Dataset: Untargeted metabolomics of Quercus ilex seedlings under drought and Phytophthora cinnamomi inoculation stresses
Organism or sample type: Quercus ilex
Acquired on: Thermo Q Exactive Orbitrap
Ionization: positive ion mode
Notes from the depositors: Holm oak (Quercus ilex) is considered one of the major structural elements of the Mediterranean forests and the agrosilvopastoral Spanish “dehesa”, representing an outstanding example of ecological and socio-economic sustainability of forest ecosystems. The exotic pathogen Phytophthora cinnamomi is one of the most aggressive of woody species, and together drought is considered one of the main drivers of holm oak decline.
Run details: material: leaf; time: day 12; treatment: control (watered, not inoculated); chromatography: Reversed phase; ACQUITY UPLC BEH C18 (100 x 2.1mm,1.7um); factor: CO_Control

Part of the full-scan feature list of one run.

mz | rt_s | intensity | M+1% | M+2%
519.1465 | 403 | 1.8e6 | - | -
219.1012 | 404 | 7.5e6 | 13 | -
237.1479 | 404 | 2.1e6 | 18 | -
200.1640 | 404 | 2.0e6 | - | -
254.1721 | 404 | 1.6e6 | - | -
203.1791 | 404 | 7.6e6 | 15 | -
423.2344 | 404 | 7.5e6 | 23 | -
519.1845 | 404 | 3.8e6 | 29 | -
391.1718 | 404 | 3.6e6 | 21 | -
221.1895 | 404 | 2.8e6 | 18 | -
433.2056 | 404 | 2.2e6 | - | -
553.1879 | 404 | 2.1e6 | 28 | -
418.2792 | 404 | 1.9e6 | 23 | -
501.2297 | 404 | 1.7e6 | 30 | -
609.2508 | 404 | 1.5e6 | 32 | -
355.1717 | 404 | 5.1e6 | 16 | -
505.2034 | 404 | 3.1e6 | 29 | -
273.0751 | 404 | 2.7e6 | - | -
527.1876 | 404 | 1.8e6 | 25 | -
595.2348 | 404 | 1.5e6 | 29 | -
249.1455 | 405 | 6.7e6 | 15 | -
609.2136 | 405 | 2.5e6 | 37 | -
573.2512 | 405 | 1.9e6 | 31 | -
485.2347 | 405 | 2.2e6 | 25 | -
153.0906 | 405 | 1.5e6 | - | -
667.2346 | 405 | 1.4e6 | 34 | -
535.2532 | 405 | 1.3e6 | 27 | -
227.1636 | 405 | 4.1e6 | 17 | -
341.1376 | 405 | 3.4e6 | 25 | -
517.2035 | 405 | 2.5e6 | 31 | -
229.1194 | 406 | 5.9e6 | 14 | -
151.1114 | 406 | 4.0e6 | 9 | -
415.1948 | 406 | 2.3e6 | 22 | -
236.1670 | 406 | 2.1e6 | - | -
835.3130 | 406 | 3.1e6 | 49 | -
441.2086 | 406 | 2.0e6 | 28 | -
464.3085 | 406 | 1.8e6 | 26 | -
195.1348 | 406 | 1.6e6 | - | -
555.2764 | 406 | 1.9e6 | 34 | -
490.2061 | 406 | 1.9e6 | 29 | -
421.3303 | 407 | 1.1e7 | 27 | 5
256.2265 | 407 | 1.0e7 | 17 | -
443.3123 | 407 | 8.8e6 | 30 | 4
401.2865 | 407 | 7.4e6 | 21 | -
151.1478 | 407 | 4.0e6 | 11 | -
495.1615 | 407 | 3.6e6 | 27 | -
123.0800 | 407 | 2.9e6 | - | -
327.1475 | 407 | 2.0e6 | - | -
249.1246 | 407 | 2.0e6 | 15 | -
165.1634 | 407 | 1.6e6 | - | -
529.2608 | 407 | 1.4e6 | 29 | -
139.1114 | 407 | 1.3e6 | - | -
561.2295 | 407 | 1.3e6 | 30 | -
253.1768 | 407 | 1.0e7 | 15 | -
295.1211 | 407 | 5.4e6 | 15 | -
437.2372 | 407 | 3.2e6 | 21 | -
230.1421 | 407 | 1.4e6 | 34 | -
158.1536 | 407 | 2.4e6 | - | -
545.2559 | 408 | 4.9e6 | 24 | -
525.1721 | 408 | 1.6e6 | - | -
485.1986 | 408 | 4.9e6 | 24 | -
523.2739 | 408 | 1.3e6 | 39 | -
689.4923 | 408 | 1.3e6 | 36 | -
334.2588 | 408 | 1.9e6 | 40 | -
379.3046 | 408 | 1.9e6 | 20 | -
463.2163 | 409 | 2.7e6 | 24 | -
486.8626 | 409 | 1.3e6 | 22 | -
479.7985 | 409 | 1.3e6 | 31 | -
595.1434 | 409 | 2.7e6 | 38 | -
481.3022 | 409 | 1.8e6 | 65 | -
403.1745 | 409 | 1.8e6 | 20 | -
480.3005 | 409 | 1.4e6 | 30 | -
545.1620 | 411 | 2.2e6 | 28 | -
417.1535 | 411 | 2.1e6 | 27 | -
195.1741 | 411 | 1.1e7 | 13 | -
235.1663 | 411 | 8.5e6 | - | -
537.1933 | 411 | 2.7e6 | 33 | -
455.2242 | 412 | 2.8e6 | 23 | -
833.2978 | 412 | 2.2e6 | 47 | -
655.1646 | 412 | 2.6e6 | 36 | -
677.1467 | 412 | 1.4e6 | - | -
588.3003 | 412 | 3.0e6 | 26 | -
413.2138 | 412 | 2.3e6 | 21 | -
295.1875 | 412 | 1.9e6 | 19 | -
571.2736 | 412 | 1.3e6 | 36 | -
593.2557 | 413 | 9.4e6 | 29 | 6
311.1484 | 413 | 8.6e6 | 19 | -
272.2215 | 413 | 3.2e6 | 14 | -
329.1589 | 413 | 2.8e6 | 19 | -
497.1983 | 413 | 8.7e6 | 24 | -
505.1671 | 413 | 6.5e6 | 27 | -
211.0961 | 413 | 4.0e6 | 12 | -
244.1903 | 413 | 3.4e6 | 15 | -
441.2087 | 413 | 3.1e6 | 25 | -
167.0699 | 413 | 2.8e6 | 11 | -
465.1745 | 413 | 2.5e6 | 24 | -
147.1165 | 413 | 2.3e6 | 11 | -
499.2157 | 413 | 1.8e6 | - | -
283.1536 | 413 | 1.7e6 | 17 | -
399.2710 | 413 | 1.7e6 | 21 | -
233.1168 | 413 | 1.5e6 | - | -
203.1791 | 413 | 5.7e6 | 18 | -
421.1849 | 413 | 2.1e6 | 26 | -
423.2345 | 414 | 8.2e6 | 22 | -
221.1896 | 414 | 2.8e6 | 19 | -
492.2430 | 414 | 2.8e6 | 26 | -
418.2791 | 414 | 2.3e6 | 22 | -
561.1569 | 414 | 6.8e6 | 30 | 6
239.2001 | 414 | 3.9e6 | 16 | -
556.2017 | 414 | 2.8e6 | 29 | -
129.0543 | 414 | 2.1e6 | - | -
625.1542 | 414 | 1.3e6 | 37 | -
521.1621 | 414 | 6.9e6 | 25 | 5
543.2403 | 414 | 5.1e6 | 28 | -
91.0540 | 414 | 1.5e6 | - | -
516.2070 | 414 | 1.4e6 | - | -
245.0804 | 414 | 1.4e6 | - | -
561.2312 | 415 | 1.4e6 | 29 | -
450.2326 | 415 | 2.0e6 | 20 | -
567.2402 | 415 | 1.7e6 | 31 | -
236.0800 | 415 | 1.3e6 | - | -
226.1797 | 415 | 2.0e6 | - | -
267.1562 | 415 | 1.7e6 | - | -
459.2192 | 416 | 4.5e6 | 22 | -
433.2059 | 416 | 3.2e6 | 22 | -
597.2507 | 416 | 4.1e6 | 31 | -
581.2559 | 416 | 1.5e6 | 32 | -
193.1196 | 417 | 6.3e6 | 12 | -
153.1271 | 417 | 3.7e6 | 11 | -
129.0543 | 417 | 2.1e6 | - | -
139.0387 | 417 | 1.6e6 | - | -
441.2451 | 417 | 1.6e6 | 24 | -
255.0899 | 417 | 1.4e6 | - | -
297.2032 | 417 | 3.0e6 | 16 | -
595.1435 | 417 | 1.6e6 | 32 | -
221.1532 | 417 | 3.4e6 | 14 | -
489.2087 | 417 | 1.9e6 | 37 | -
516.2432 | 418 | 8.4e6 | 27 | 6
335.1331 | 418 | 3.4e6 | 16 | -
537.1724 | 418 | 2.0e6 | 32 | -
546.2538 | 418 | 1.9e6 | 28 | -
251.1613 | 419 | 9.3e6 | 13 | -
145.0856 | 419 | 3.5e6 | - | -
349.1487 | 419 | 2.3e6 | 18 | -
269.0854 | 419 | 2.1e6 | 26 | -
177.1634 | 419 | 1.6e6 | - | -
191.0910 | 419 | 1.6e6 | - | -
303.0858 | 419 | 6.2e6 | 16 | -
193.1584 | 419 | 6.0e6 | 15 | -
439.2294 | 419 | 5.8e6 | 25 | -
833.2978 | 419 | 2.8e6 | 46 | 17
175.1478 | 419 | 2.7e6 | 17 | -
487.1202 | 419 | 2.2e6 | 27 | -
397.2192 | 419 | 1.9e6 | 20 | -
195.1741 | 419 | 1.4e6 | - | -
465.1384 | 419 | 2.6e6 | 26 | -
417.1537 | 419 | 2.1e6 | 23 | -
447.2216 | 420 | 2.7e6 | 26 | -
469.2037 | 420 | 9.4e6 | 24 | -
651.2614 | 420 | 1.4e6 | 35 | -
527.2476 | 420 | 2.4e6 | 27 | -
528.8582 | 420 | 2.4e6 | 67 | -
1040.7440 | 420 | 4.4e6 | 61 | 23
292.1063 | 420 | 1.5e6 | 30 | -
189.1270 | 420 | 1.3e6 | - | -
129.0543 | 421 | 2.0e6 | - | -
351.1408 | 421 | 2.5e6 | 21 | -
561.1569 | 421 | 3.9e6 | 29 | -
331.1745 | 421 | 1.3e6 | - | -
211.1689 | 422 | 8.3e6 | 14 | -
193.1196 | 422 | 4.0e6 | 11 | -
523.1791 | 422 | 1.4e6 | 27 | -
233.1507 | 422 | 2.7e6 | 15 | -
211.0962 | 422 | 2.4e6 | 12 | -
167.0699 | 422 | 1.9e6 | - | -
421.1850 | 422 | 1.5e6 | 22 | -
641.2557 | 422 | 6.6e6 | 35 | 7
553.2246 | 422 | 3.1e6 | 29 | -
473.2357 | 422 | 2.1e6 | 23 | -
464.2482 | 422 | 1.5e6 | - | -
523.2141 | 423 | 8.0e6 | 28 | 4
499.2140 | 423 | 2.2e6 | 26 | -
505.1672 | 423 | 1.7e6 | - | -
237.1844 | 423 | 1.3e6 | 18 | -
495.1464 | 423 | 2.8e6 | 25 | -
129.0543 | 423 | 1.8e6 | - | -
249.1456 | 423 | 1.5e6 | - | -
631.2010 | 423 | 2.4e6 | 36 | -
217.0831 | 423 | 2.2e6 | 15 | -
635.2664 | 423 | 1.7e6 | 32 | -
297.2032 | 423 | 1.5e6 | - | -
653.1828 | 423 | 1.4e6 | 32 | -
237.1456 | 424 | 7.7e6 | 13 | -
215.1638 | 424 | 4.8e6 | 14 | -
497.2369 | 424 | 2.2e6 | - | -
466.2639 | 424 | 6.5e6 | 23 | 4
385.2917 | 424 | 5.0e6 | 24 | -
137.1322 | 424 | 2.6e6 | 11 | -
423.1982 | 424 | 1.9e6 | 25 | -
515.2246 | 424 | 1.5e6 | 25 | -
545.3286 | 425 | 3.6e6 | 29 | -
619.2352 | 425 | 1.7e6 | 28 | -
543.2403 | 425 | 4.9e6 | 28 | -
441.2452 | 425 | 1.7e6 | 25 | -
129.0542 | 426 | 1.7e6 | - | -
191.1427 | 426 | 5.3e6 | 14 | -
231.1351 | 426 | 3.9e6 | - | -
423.2345 | 426 | 3.7e6 | 27 | -
393.1876 | 426 | 3.6e6 | 22 | -
221.1532 | 426 | 2.8e6 | 15 | -
413.2139 | 426 | 1.5e6 | 22 | -
221.1896 | 426 | 3.1e6 | 17 | -
209.1144 | 427 | 2.1e6 | 11 | -
203.1791 | 427 | 4.7e6 | 17 | -
493.2035 | 427 | 5.8e6 | 24 | -
555.2767 | 427 | 1.6e6 | 36 | -
867.3395 | 427 | 1.5e6 | 48 | -
191.1037 | 427 | 1.3e6 | - | -
214.0892 | 428 | 2.1e6 | - | -
433.2061 | 429 | 1.2e7 | 21 | 3
649.2818 | 429 | 1.0e7 | 31 | 8
533.2010 | 429 | 6.2e6 | 29 | -
151.1114 | 429 | 6.0e6 | 12 | -
318.1219 | 429 | 4.0e6 | 8 | -
379.1744 | 429 | 2.8e6 | - | -
501.1724 | 429 | 2.7e6 | 25 | -
644.3265 | 429 | 2.5e6 | 38 | -
547.1688 | 429 | 2.3e6 | 26 | -
313.1640 | 429 | 2.0e6 | 17 | -
123.1166 | 429 | 1.1e7 | 9 | -
415.1955 | 429 | 8.6e6 | 24 | 4
597.2894 | 429 | 8.2e6 | 38 | 8
295.1019 | 429 | 5.3e6 | 15 | -
283.1535 | 429 | 3.6e6 | 18 | -
259.0808 | 429 | 2.6e6 | - | -
85.0282 | 429 | 2.5e6 | - | -
253.1429 | 429 | 2.5e6 | 16 | -
942.4522 | 429 | 2.4e6 | 46 | 16
508.2743 | 429 | 2.2e6 | 31 | -
133.0491 | 429 | 2.0e6 | - | -
241.0702 | 429 | 1.3e6 | - | -
947.4076 | 429 | 9.8e6 | 47 | 16
397.1849 | 429 | 5.9e6 | 24 | -
482.1901 | 429 | 5.7e6 | 43 | -
145.0492 | 429 | 4.3e6 | 7 | -
183.1376 | 429 | 2.9e6 | 13 | -
129.0543 | 429 | 2.1e6 | - | -
163.0597 | 429 | 1.9e6 | - | -
549.2268 | 429 | 1.5e6 | 64 | -
516.1278 | 430 | 4.1e6 | - | -
401.2866 | 430 | 3.7e6 | 22 | -
291.0382 | 430 | 3.4e6 | - | -
331.1745 | 430 | 1.8e6 | 21 | -
363.3097 | 430 | 1.6e6 | 27 | -
379.3047 | 430 | 1.4e6 | - | -
371.1482 | 430 | 1.3e6 | - | -
385.2917 | 430 | 4.3e6 | 24 | -
529.2037 | 430 | 2.7e6 | 30 | -
325.1277 | 430 | 2.1e6 | - | -
524.2485 | 430 | 2.0e6 | 26 | -
559.2140 | 430 | 1.5e6 | 40 | -
267.1566 | 430 | 1.4e6 | - | -
147.0437 | 431 | 2.3e6 | - | -
447.2213 | 431 | 2.3e6 | 24 | -
464.2481 | 431 | 2.2e6 | 24 | -
439.2294 | 432 | 6.7e6 | 22 | -
579.2191 | 432 | 1.4e6 | 36 | -
515.1878 | 432 | 3.3e6 | 29 | -
621.2873 | 432 | 2.5e6 | 32 | -
531.2191 | 433 | 7.8e6 | 32 | 5
129.0542 | 433 | 2.1e6 | - | -
513.2297 | 434 | 3.3e6 | 27 | -
526.2637 | 434 | 2.8e6 | 31 | -
327.1585 | 434 | 2.2e6 | 25 | -
593.2193 | 434 | 2.2e6 | 34 | -
559.2715 | 434 | 1.3e6 | 24 | -
491.2264 | 434 | 1.3e6 | 26 | -
543.2402 | 434 | 3.8e6 | 26 | -
516.1277 | 434 | 2.1e6 | 27 | -
133.0489 | 434 | 1.6e6 | - | -
251.0853 | 434 | 9.0e6 | 26 | -
481.2465 | 434 | 6.7e6 | 19 | -
429.2088 | 434 | 5.6e6 | 21 | -
295.1019 | 434 | 5.2e6 | 12 | -
947.4076 | 434 | 3.5e6 | 49 | 15
547.3443 | 434 | 3.3e6 | 28 | -
547.1688 | 434 | 2.6e6 | 23 | -
463.2164 | 434 | 2.5e6 | 22 | -
508.2741 | 434 | 1.4e6 | 23 | -
265.1042 | 435 | 3.0e6 | - | -
533.1888 | 435 | 2.7e6 | 26 | -
115.0387 | 435 | 2.6e6 | - | -
482.1901 | 435 | 2.4e6 | 41 | -
283.1535 | 435 | 2.4e6 | 16 | -
129.0543 | 435 | 2.0e6 | - | -
475.2001 | 435 | 1.9e6 | 57 | -
97.0282 | 435 | 1.8e6 | - | -
137.1322 | 435 | 5.3e6 | 11 | -
183.1376 | 435 | 3.4e6 | 12 | -
201.1634 | 435 | 1.8e6 | - | -
223.1299 | 435 | 1.6e6 | - | -
317.1953 | 435 | 1.6e6 | 19 | -
123.1165 | 435 | 1.2e7 | 10 | -
113.0594 | 435 | 1.4e6 | - | -
243.1351 | 435 | 1.4e6 | - | -
193.1196 | 435 | 5.6e6 | 10 | -
151.1114 | 435 | 4.5e6 | 10 | -
221.1532 | 435 | 4.1e6 | 18 | -
343.2837 | 435 | 2.2e6 | 22 | -
325.2731 | 435 | 1.6e6 | 20 | -
244.0957 | 435 | 1.3e6 | 27 | -
147.1165 | 436 | 1.6e6 | - | -
293.1354 | 436 | 6.0e6 | 16 | -
253.1429 | 436 | 2.6e6 | 19 | -
271.1535 | 436 | 1.5e6 | - | -
149.1322 | 436 | 1.4e6 | - | -
271.0848 | 436 | 4.4e6 | 13 | -
127.1115 | 436 | 3.2e6 | 11 | -
107.0853 | 436 | 2.6e6 | - | -
267.1926 | 436 | 2.4e6 | - | -
135.0801 | 436 | 2.3e6 | - | -
383.2422 | 436 | 2.3e6 | 23 | -
385.2918 | 437 | 8.4e6 | 23 | -
423.2345 | 437 | 5.4e6 | 23 | -
605.2557 | 437 | 1.9e6 | 31 | -
129.0542 | 437 | 1.8e6 | - | -
235.0936 | 437 | 1.8e6 | - | -
237.1482 | 437 | 1.6e6 | - | -
575.2453 | 437 | 6.1e6 | 33 | -
553.2623 | 437 | 2.1e6 | - | -
570.2898 | 437 | 2.1e6 | 27 | -
329.1588 | 437 | 1.9e6 | 19 | -
389.1800 | 437 | 1.7e6 | 18 | -
123.0438 | 438 | 9.2e6 | 7 | -
121.1009 | 438 | 4.4e6 | 9 | -
224.1277 | 438 | 3.6e6 | 13 | -
543.2402 | 438 | 3.3e6 | - | -
105.0333 | 438 | 2.0e6 | - | -
533.2351 | 438 | 2.0e6 | 27 | -
475.2315 | 438 | 1.8e6 | 27 | -
575.2807 | 438 | 1.8e6 | 34 | -
363.3098 | 438 | 1.4e6 | 23 | -
545.2347 | 438 | 8.1e6 | 29 | 6
510.2689 | 438 | 4.0e6 | 31 | -
540.2795 | 438 | 1.7e6 | 26 | -
239.2001 | 438 | 1.7e6 | 17 | -
679.3289 | 439 | 2.4e6 | 40 | -
265.1042 | 439 | 2.4e6 | 13 | -
230.1746 | 439 | 1.5e6 | - | -
657.3469 | 439 | 1.3e6 | 38 | -
309.2031 | 439 | 1.3e6 | - | -
212.1641 | 439 | 1.3e6 | - | -
252.1567 | 439 | 1.9e6 | 14 | -
531.2191 | 440 | 2.1e6 | 29 | -
644.9504 | 441 | 1.6e6 | 82 | -
499.2140 | 441 | 8.6e6 | 24 | 8
537.2660 | 441 | 3.5e6 | 29 | -
555.2767 | 441 | 3.5e6 | 32 | -
494.2588 | 441 | 2.2e6 | - | -
311.2187 | 442 | 1.4e6 | 20 | -
517.2398 | 442 | 2.9e6 | 30 | -
547.2506 | 443 | 2.9e6 | 31 | -
214.1797 | 443 | 2.3e6 | 13 | -
268.1878 | 443 | 2.8e6 | 16 | -
483.2192 | 443 | 2.0e6 | 26 | -
129.0543 | 443 | 1.9e6 | - | -
477.2456 | 443 | 1.5e6 | 24 | -
255.0899 | 443 | 1.4e6 | - | -
383.2760 | 443 | 1.1e7 | 22 | -
193.1196 | 443 | 4.5e6 | 11 | -
659.1359 | 443 | 2.3e6 | 36 | -
343.2836 | 443 | 1.5e6 | 23 | -
637.1540 | 444 | 2.4e6 | 34 | -
457.2035 | 444 | 2.4e6 | 25 | -
615.2062 | 444 | 1.8e6 | 33 | -
439.2293 | 444 | 3.7e6 | - | -
466.2638 | 444 | 2.6e6 | 23 | -
637.1878 | 444 | 1.9e6 | 36 | 12
317.1953 | 444 | 1.6e6 | 18 | -
471.2192 | 445 | 7.9e6 | 23 | -
577.2244 | 445 | 6.3e6 | 30 | 6
251.1612 | 445 | 4.8e6 | 14 | -
213.1456 | 445 | 4.0e6 | 11 | -
193.1584 | 445 | 1.9e6 | 12 | -
211.1688 | 445 | 1.7e6 | 15 | -
279.1926 | 445 | 7.4e6 | 15 | -
257.2105 | 445 | 2.7e6 | 17 | -
653.2191 | 445 | 2.2e6 | 34 | -
231.1350 | 445 | 1.7e6 | 14 | -
485.2351 | 445 | 1.6e6 | 24 | -
501.2086 | 446 | 1.8e6 | 26 | -
277.1769 | 446 | 2.3e6 | 17 | -
439.1930 | 447 | 6.5e6 | 21 | -
238.1773 | 448 | 7.6e6 | 13 | -
216.1954 | 448 | 5.3e6 | 12 | -
701.4925 | 448 | 2.6e6 | 84 | -
348.2010 | 449 | 1.7e6 | - | -
577.2245 | 449 | 3.5e6 | 29 | -
441.2453 | 449 | 3.1e6 | 22 | -
487.2140 | 449 | 3.0e6 | 22 | -
